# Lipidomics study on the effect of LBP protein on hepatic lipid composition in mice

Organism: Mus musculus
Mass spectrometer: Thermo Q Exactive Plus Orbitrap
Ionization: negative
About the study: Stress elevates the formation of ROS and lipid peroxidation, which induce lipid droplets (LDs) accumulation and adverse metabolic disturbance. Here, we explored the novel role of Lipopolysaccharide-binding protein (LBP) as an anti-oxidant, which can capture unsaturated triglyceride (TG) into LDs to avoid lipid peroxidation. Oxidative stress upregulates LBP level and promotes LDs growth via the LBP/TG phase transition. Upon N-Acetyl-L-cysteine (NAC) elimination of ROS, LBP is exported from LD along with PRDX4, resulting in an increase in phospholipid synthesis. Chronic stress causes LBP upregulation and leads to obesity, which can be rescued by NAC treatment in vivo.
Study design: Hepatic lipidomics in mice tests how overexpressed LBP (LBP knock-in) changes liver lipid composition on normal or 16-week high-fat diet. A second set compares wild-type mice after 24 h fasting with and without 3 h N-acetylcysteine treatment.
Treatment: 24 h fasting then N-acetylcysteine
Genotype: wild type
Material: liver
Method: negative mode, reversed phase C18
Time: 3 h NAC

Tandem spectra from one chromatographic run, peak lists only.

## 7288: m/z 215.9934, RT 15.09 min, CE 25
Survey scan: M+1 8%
strong (>30%): 215.993
weak (<5%): 144.008

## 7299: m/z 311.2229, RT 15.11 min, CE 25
strong (>30%): 293.212 311.225
medium (5-30%): 93.959 104.107 149.097 177.873 225.847 267.231 283.258

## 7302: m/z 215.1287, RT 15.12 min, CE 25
strong (>30%): 215.009
weak (<5%): 214.960 215.048 215.057 215.128

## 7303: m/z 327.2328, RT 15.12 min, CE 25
strong (>30%): 75.008 229.198 283.243
medium (5-30%): 247.304

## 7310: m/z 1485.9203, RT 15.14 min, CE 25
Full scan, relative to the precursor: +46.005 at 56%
strong (>30%): 279.233 1485.910
medium (5-30%): 128.067 152.995 301.199 301.235 410.495 415.225 869.416

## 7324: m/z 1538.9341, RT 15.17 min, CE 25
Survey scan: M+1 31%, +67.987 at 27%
strong (>30%): 279.232 301.226 1470.957
medium (5-30%): 78.671 81.540 129.356 152.995 185.445 280.235 767.033 853.437 854.445 878.407 1445.990

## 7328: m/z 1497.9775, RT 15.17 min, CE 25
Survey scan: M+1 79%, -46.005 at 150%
strong (>30%): 152.995 279.233 415.226
medium (5-30%): 78.958 281.249 327.233 329.248 433.236 695.465 697.483 743.468 745.480 1497.979
weak (<5%): 280.238

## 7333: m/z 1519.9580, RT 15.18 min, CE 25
strong (>30%): 279.230 301.205 301.247 1519.944
medium (5-30%): 181.562 218.963 724.556

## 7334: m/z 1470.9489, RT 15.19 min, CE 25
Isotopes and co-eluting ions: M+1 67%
strong (>30%): 279.233 854.445 1470.950
medium (5-30%): 152.995 280.236 415.225 416.228 853.441
weak (<5%): 78.958 254.943 591.211 1168.725 1190.708 1208.722

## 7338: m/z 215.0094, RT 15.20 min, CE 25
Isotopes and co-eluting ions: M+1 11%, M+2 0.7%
strong (>30%): 215.009
weak (<5%): 214.960 215.073 215.127

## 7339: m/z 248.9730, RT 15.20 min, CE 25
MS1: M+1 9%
strong (>30%): 248.973
weak (<5%): 248.911 249.035 249.150

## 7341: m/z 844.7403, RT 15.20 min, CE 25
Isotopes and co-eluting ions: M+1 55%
strong (>30%): 279.233
medium (5-30%): 139.032 301.205 301.247 497.412 525.928 696.765
weak (<5%): 391.189

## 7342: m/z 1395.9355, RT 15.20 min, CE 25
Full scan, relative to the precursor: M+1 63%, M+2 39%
strong (>30%): 152.995 227.201 279.232 415.225 643.437 1395.930
medium (5-30%): 78.958 301.205 301.245 363.192 433.238 695.469 991.404 1006.799

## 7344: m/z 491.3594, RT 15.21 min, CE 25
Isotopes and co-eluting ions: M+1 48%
strong (>30%): 100.082 110.937 260.107 301.204 301.243 350.679 459.158 485.351

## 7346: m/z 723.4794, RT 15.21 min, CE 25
strong (>30%): 279.233
medium (5-30%): 152.995 280.236 415.226 677.664

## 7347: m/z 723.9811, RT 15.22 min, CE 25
strong (>30%): 279.233
medium (5-30%): 152.995 280.236 415.226 677.664
weak (<5%): 416.229

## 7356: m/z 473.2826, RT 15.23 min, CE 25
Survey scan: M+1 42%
strong (>30%): 473.284
medium (5-30%): 81.365 97.359 126.215 154.772 168.043 301.211

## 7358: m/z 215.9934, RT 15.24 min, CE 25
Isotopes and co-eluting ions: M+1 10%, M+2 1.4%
strong (>30%): 215.993
weak (<5%): 144.008

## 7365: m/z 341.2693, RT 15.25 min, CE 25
strong (>30%): 75.008 281.088 283.265 297.243 301.223
medium (5-30%): 168.170 239.040

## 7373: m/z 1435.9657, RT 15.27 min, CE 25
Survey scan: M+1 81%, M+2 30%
strong (>30%): 152.995 279.233 415.226 1435.970
medium (5-30%): 78.958 144.889 267.233 279.266 301.231 403.227 433.237 683.467 695.467
weak (<5%): 697.483

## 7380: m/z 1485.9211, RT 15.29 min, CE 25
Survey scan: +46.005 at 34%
strong (>30%): 279.233 415.229 1485.937
medium (5-30%): 93.924 110.937 128.954 152.995 161.107 211.017 384.006 750.557 869.418 1161.415 1407.323

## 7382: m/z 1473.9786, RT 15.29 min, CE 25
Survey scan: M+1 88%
strong (>30%): 152.995 279.233 415.226
medium (5-30%): 78.958 305.248 433.236 441.241 695.467 721.481 1473.978
weak (<5%): 96.968 280.236 751.496 857.471

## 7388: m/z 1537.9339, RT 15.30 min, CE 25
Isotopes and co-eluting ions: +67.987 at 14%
strong (>30%): 279.233 853.438 1469.938
medium (5-30%): 76.838 79.413 103.470 152.995 155.004 300.484 301.225 415.223 1046.454

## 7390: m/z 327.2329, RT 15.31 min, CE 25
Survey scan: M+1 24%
strong (>30%): 75.008 145.125 269.214 283.243 301.210

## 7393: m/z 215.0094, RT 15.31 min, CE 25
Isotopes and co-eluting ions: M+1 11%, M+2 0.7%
strong (>30%): 215.009
weak (<5%): 214.960 215.048 215.057 215.127

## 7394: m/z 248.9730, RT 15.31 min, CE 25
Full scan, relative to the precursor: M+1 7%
strong (>30%): 248.973
weak (<5%): 249.034

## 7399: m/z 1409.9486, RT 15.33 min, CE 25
strong (>30%): 110.936 279.232 301.212 415.224 883.716

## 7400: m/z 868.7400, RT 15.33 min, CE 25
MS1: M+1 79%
strong (>30%): 90.905 228.710 283.676 303.234

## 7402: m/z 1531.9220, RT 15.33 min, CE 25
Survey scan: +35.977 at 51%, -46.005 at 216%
strong (>30%): 98.813 110.934 141.941 151.362 172.530 203.512 217.056 241.162 264.166 279.233 436.988 517.045 915.410 916.399

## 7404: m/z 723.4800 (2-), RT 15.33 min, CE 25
strong (>30%): 279.233
medium (5-30%): 152.995 280.236 301.235 415.226
weak (<5%): 416.233 677.667 1168.728

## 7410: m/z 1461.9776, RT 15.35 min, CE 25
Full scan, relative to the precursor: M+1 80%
strong (>30%): 152.995 279.232 301.211 415.229 1461.986
medium (5-30%): 78.958 132.940 147.084 293.248 433.236 695.465 709.482 1197.034

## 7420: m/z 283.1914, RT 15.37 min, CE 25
strong (>30%): 283.194
medium (5-30%): 113.998 189.244 221.189 239.200 265.182

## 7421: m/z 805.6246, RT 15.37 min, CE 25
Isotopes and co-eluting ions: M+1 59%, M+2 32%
strong (>30%): 301.214 627.523 745.555 759.615
medium (5-30%): 255.232 256.238 281.248 282.252 320.744 407.821 614.376 672.284 748.249

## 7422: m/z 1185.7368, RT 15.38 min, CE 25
strong (>30%): 152.995 279.234 433.237 1185.732
medium (5-30%): 78.958 126.074 415.225 634.656 695.470 1136.003

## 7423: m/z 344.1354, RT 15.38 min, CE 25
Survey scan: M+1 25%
strong (>30%): 83.079 88.871 112.876 131.911 151.935 200.221 301.218

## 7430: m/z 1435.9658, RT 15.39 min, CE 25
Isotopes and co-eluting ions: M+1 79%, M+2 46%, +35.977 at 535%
strong (>30%): 152.995 279.233 415.225 1435.971
medium (5-30%): 78.958 110.937 267.233 301.214 364.250 433.235 683.467 695.465 894.127

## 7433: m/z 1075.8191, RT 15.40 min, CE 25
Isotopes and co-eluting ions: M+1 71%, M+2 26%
strong (>30%): 279.232 375.329 795.582 1075.825
medium (5-30%): 205.769 301.206 301.244

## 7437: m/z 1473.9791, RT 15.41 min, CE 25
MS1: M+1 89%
strong (>30%): 152.995 279.233 415.226 1473.976
medium (5-30%): 78.958 281.249 303.233 305.248 433.236 695.467 697.481 719.467 721.482
weak (<5%): 280.236

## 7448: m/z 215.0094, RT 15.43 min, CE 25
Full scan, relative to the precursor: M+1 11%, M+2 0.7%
strong (>30%): 215.009
weak (<5%): 214.961 214.970 215.048 215.059 215.128

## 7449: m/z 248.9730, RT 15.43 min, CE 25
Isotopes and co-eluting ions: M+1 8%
strong (>30%): 248.973
weak (<5%): 248.912 249.035 249.150

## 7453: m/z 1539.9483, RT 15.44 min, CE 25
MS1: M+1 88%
strong (>30%): 279.233 1471.959
medium (5-30%): 87.648 105.807 152.995 184.642 281.248 301.204 415.227 682.286 816.690 853.443 855.453 988.196

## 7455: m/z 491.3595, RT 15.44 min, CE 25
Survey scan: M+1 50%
strong (>30%): 80.087 81.459 87.505 98.272 211.618 285.392 301.213 362.272

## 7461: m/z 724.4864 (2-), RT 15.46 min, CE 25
strong (>30%): 279.233 281.249
medium (5-30%): 152.995 280.236 415.226 678.680
weak (<5%): 282.253 301.213 416.232 417.240 724.489

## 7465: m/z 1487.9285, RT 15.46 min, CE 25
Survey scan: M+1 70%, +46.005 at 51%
strong (>30%): 279.232 1487.943
medium (5-30%): 152.995 234.141 281.251 301.213 301.246 415.227 443.093

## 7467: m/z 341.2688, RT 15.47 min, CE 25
strong (>30%): 75.008 239.041 297.245 301.212
medium (5-30%): 97.079 110.940 234.201 240.166 265.717 281.089 283.264 299.099 313.240

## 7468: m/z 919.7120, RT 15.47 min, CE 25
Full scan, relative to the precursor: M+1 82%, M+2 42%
strong (>30%): 741.611
medium (5-30%): 112.033 145.892 168.038 197.214 231.254 301.228 712.550 873.706

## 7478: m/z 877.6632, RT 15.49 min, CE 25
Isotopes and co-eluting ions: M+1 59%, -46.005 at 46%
strong (>30%): 301.230 699.561 741.608 831.660
medium (5-30%): 143.063 144.881 266.831 295.361 423.052 425.424 532.071 565.675 614.497 660.808

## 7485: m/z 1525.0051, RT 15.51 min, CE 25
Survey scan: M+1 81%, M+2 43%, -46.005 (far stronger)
strong (>30%): 78.958 152.995 279.233 301.220 415.226
medium (5-30%): 280.238 307.269 506.169 637.469 723.494 743.463 846.362 1146.721 1524.994

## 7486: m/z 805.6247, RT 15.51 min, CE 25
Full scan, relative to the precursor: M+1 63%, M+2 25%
strong (>30%): 301.212 627.523 759.621
medium (5-30%): 168.034 228.771 281.249 282.253 469.157 526.412 528.231 616.102 627.417 745.559

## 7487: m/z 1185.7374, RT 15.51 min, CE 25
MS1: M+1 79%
strong (>30%): 152.995 279.232 433.233
medium (5-30%): 78.958 141.112 241.009 324.798 695.466

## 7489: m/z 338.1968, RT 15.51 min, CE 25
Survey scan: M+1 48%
strong (>30%): 301.217
medium (5-30%): 83.695 134.818 134.828 234.724 291.475 301.256

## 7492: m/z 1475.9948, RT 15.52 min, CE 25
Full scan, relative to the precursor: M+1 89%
strong (>30%): 152.995 279.233 415.226
medium (5-30%): 78.958 307.264 433.236 695.466 723.497 1475.995
weak (<5%): 96.969 443.257 751.493 831.460 859.491

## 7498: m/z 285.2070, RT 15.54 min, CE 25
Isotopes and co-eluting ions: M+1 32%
strong (>30%): 75.007 285.206

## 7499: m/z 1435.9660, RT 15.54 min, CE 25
strong (>30%): 152.995 279.233 301.235 415.227 1435.985
medium (5-30%): 78.958 110.935 132.855 267.234 467.701 548.819 683.478 695.461 717.363

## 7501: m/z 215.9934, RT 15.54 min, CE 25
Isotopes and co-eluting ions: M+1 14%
strong (>30%): 215.993
weak (<5%): 144.008

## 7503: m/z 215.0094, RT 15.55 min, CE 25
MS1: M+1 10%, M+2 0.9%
strong (>30%): 215.009
weak (<5%): 214.960 215.048 215.058 215.128

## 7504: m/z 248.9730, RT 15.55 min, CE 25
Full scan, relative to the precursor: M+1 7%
strong (>30%): 248.973
weak (<5%): 248.911 249.034

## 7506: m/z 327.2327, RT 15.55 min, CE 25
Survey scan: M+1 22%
strong (>30%): 283.243 327.229
medium (5-30%): 75.007 144.901

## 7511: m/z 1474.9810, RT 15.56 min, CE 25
strong (>30%): 152.995 279.233 415.226
medium (5-30%): 78.958 280.236 281.248 305.249 307.264 416.228 433.236 695.467 721.479 723.496 1474.980

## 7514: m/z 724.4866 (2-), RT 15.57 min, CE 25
strong (>30%): 279.233 281.248
medium (5-30%): 152.995 280.236 415.226 724.488
weak (<5%): 282.252 416.230 417.239

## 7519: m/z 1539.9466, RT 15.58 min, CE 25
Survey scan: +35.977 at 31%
strong (>30%): 279.233 1472.969
medium (5-30%): 77.597 85.401 110.944 112.305 229.276 229.297 280.236 301.218

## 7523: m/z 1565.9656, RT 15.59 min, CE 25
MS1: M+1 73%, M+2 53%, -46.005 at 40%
strong (>30%): 105.869 173.159 223.771 263.930 279.233 559.002 853.438 1497.970

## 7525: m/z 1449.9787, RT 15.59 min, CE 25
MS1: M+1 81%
strong (>30%): 152.995 279.233 415.226
medium (5-30%): 78.958 280.236 281.248 417.241 433.236 695.466 697.481 1449.979
weak (<5%): 96.968 696.469 831.460

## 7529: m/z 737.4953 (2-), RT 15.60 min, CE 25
strong (>30%): 279.233 307.264
medium (5-30%): 152.995 280.236 415.226 737.488
weak (<5%): 127.051 230.307 240.625 553.023 631.814 1261.513

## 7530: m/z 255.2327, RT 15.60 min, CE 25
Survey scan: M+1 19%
strong (>30%): 255.232
medium (5-30%): 255.160 255.197
weak (<5%): 255.030 255.125

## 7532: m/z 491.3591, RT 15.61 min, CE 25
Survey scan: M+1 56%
strong (>30%): 78.668 98.270 118.306 122.728 133.460 301.164 301.208

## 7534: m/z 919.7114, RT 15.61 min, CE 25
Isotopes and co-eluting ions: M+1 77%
strong (>30%): 301.221 741.609
medium (5-30%): 170.010 255.233 873.708

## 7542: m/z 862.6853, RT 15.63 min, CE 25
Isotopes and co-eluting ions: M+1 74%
strong (>30%): 847.657 862.684
medium (5-30%): 96.871 272.279 832.628

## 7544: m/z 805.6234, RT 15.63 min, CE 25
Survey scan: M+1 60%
strong (>30%): 282.252 301.214 627.522 745.555 759.613
medium (5-30%): 107.937 110.932 155.974 255.231 281.248 401.215

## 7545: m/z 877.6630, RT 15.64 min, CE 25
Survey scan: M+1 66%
strong (>30%): 144.904 163.138 301.230 699.561 741.609 831.657
medium (5-30%): 109.025 123.896 383.256 596.262 636.160

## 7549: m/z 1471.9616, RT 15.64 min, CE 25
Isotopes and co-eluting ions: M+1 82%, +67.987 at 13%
strong (>30%): 279.233 415.226 1471.962
medium (5-30%): 78.958 152.995 280.236 281.248 853.441 855.455
weak (<5%): 417.241 591.213 695.467 719.467 854.451

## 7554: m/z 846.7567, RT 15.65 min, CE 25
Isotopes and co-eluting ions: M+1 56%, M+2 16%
strong (>30%): 281.248
medium (5-30%): 121.979 168.065 267.108 301.216 543.816 771.481 786.657

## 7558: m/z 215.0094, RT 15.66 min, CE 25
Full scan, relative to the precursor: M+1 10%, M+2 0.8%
strong (>30%): 215.009
weak (<5%): 214.961 214.970 215.059 215.128

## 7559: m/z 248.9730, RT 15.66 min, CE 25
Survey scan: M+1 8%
strong (>30%): 248.973
weak (<5%): 248.911 249.035

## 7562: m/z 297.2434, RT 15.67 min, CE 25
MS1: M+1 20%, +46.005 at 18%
strong (>30%): 297.243
weak (<5%): 297.156 297.209 297.275

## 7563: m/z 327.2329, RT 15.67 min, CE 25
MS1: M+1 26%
strong (>30%): 75.008 283.242 301.229

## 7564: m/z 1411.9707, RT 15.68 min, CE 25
strong (>30%): 78.958 152.995 241.217 279.233 301.223 377.207 697.487 1411.955
medium (5-30%): 274.930 281.249 445.693 515.878 573.349 636.815

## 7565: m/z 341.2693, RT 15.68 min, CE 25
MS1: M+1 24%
strong (>30%): 75.008 239.041 283.264 297.243
medium (5-30%): 281.088 301.218 341.273

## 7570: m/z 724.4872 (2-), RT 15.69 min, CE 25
strong (>30%): 279.233 281.248
medium (5-30%): 152.995 280.236 301.223 415.225 724.492
weak (<5%): 98.269 197.225 416.230 430.445 820.542 1089.522 1169.736

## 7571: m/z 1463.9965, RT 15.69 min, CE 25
strong (>30%): 152.995 279.233 280.236 415.225
medium (5-30%): 78.958 295.264 301.212 416.228 431.258 433.236 695.470 696.470 711.497 712.499

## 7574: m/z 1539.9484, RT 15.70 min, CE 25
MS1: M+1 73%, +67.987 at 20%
strong (>30%): 279.233 1471.969
medium (5-30%): 77.340 78.670 78.713 134.739 281.246 296.908 301.206 301.238 415.223 746.255 853.449 855.454

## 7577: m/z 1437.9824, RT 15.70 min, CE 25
strong (>30%): 78.958 152.995 279.234 280.236 281.248 415.223
medium (5-30%): 119.898 210.242 267.231 301.226 590.514 698.490 1361.871

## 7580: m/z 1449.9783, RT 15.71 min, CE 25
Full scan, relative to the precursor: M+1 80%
strong (>30%): 152.995 279.233 415.226
medium (5-30%): 78.958 280.236 281.248 417.240 433.236 695.466 697.481 1449.979
weak (<5%): 416.229 696.470 833.473

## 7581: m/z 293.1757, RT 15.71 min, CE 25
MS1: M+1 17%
strong (>30%): 221.154 236.105 293.178
medium (5-30%): 193.159 220.146 249.185
weak (<5%): 221.129 236.077 236.133

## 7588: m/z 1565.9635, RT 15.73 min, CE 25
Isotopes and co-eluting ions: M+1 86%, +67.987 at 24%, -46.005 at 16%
strong (>30%): 279.235 1497.972
medium (5-30%): 77.139 97.276 164.609 278.890 352.294 397.299 415.228 431.541 576.062 661.160 832.068 1559.058

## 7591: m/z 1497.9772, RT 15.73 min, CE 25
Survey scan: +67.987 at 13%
strong (>30%): 152.995 279.233 415.225 1497.977
medium (5-30%): 78.958 281.248 301.203 307.265 433.237 853.441 881.477
weak (<5%): 280.237 301.244 697.480

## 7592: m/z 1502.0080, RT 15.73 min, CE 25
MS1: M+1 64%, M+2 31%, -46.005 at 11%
strong (>30%): 152.995 279.233 415.225 1501.998
medium (5-30%): 78.958 280.236 281.247 301.207 305.248 307.263 416.230 433.237 721.480 723.494

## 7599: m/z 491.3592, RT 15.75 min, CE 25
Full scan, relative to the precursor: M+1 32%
strong (>30%): 85.121 104.940 225.004 254.031 254.059

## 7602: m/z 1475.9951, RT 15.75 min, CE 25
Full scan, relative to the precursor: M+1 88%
strong (>30%): 152.995 279.233 415.226
medium (5-30%): 78.958 307.264 433.236 695.466 723.498 1475.995
weak (<5%): 96.969 281.248 443.257 831.458 859.487

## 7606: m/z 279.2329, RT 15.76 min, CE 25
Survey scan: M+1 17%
strong (>30%): 279.233
medium (5-30%): 279.126 279.163
weak (<5%): 279.092 279.204 279.260

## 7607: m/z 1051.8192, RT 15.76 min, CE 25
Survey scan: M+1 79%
strong (>30%): 255.233 279.232 375.327 795.580 1051.816
medium (5-30%): 77.072 92.951 280.167 391.947 471.348 533.346
